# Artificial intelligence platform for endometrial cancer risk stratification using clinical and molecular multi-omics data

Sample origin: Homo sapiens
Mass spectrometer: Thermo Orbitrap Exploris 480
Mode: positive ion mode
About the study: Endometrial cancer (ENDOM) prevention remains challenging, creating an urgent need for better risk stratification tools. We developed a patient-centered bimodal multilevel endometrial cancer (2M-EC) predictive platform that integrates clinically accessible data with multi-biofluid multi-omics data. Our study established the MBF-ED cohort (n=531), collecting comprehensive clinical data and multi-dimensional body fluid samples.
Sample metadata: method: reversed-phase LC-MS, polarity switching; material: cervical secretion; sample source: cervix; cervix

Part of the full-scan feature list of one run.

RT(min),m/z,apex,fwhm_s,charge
0.76,166.053,9.4e5,2,-
0.76,807.125,9.2e5,3,-
0.76,701.033,8.3e5,3,-
0.76,156.027,8.0e5,4,-
0.76,250.094,7.9e5,3,-
0.76,249.082,7.9e5,3,-
0.76,279.048,7.6e5,6,-
0.76,477.750,7.1e5,4,-
0.76,448.667,7.0e5,4,-
0.76,361.833,6.7e5,7,-
0.76,645.072,6.2e5,3,-
0.76,404.686,6.0e5,3,-
0.76,83.060,5.9e5,4,-
0.76,403.817,5.9e5,4,-
0.76,798.416,5.7e5,3,-
0.76,104.071,5.4e5,12,-
0.76,463.773,5.0e5,5,-
0.76,219.047,5.0e5,3,-
0.76,481.023,4.9e5,3,-
0.76,493.724,4.9e5,3,-
0.78,102.055,4.9e6,9,-
0.78,268.052,4.6e6,3,-
0.78,258.110,4.4e6,9,-
0.78,126.022,4.1e6,13,-
0.78,134.027,3.5e6,3,-
0.78,252.078,3.3e6,3,-
0.78,88.022,2.9e6,3,-
0.78,130.109,2.6e6,3,-
0.78,254.824,1.8e6,4,-
0.78,258.145,1.7e6,3,-
0.78,134.045,1.5e6,10,-
0.78,196.865,1.5e6,4,-
0.78,198.862,1.4e6,5,-
0.78,763.143,1.4e6,3,-
0.78,274.060,9.1e5,3,-
0.78,446.670,8.8e5,3,-
0.78,246.096,8.3e5,4,-
0.78,176.128,8.3e5,6,-
0.78,263.098,8.3e5,7,-
0.78,388.712,7.9e5,4,-
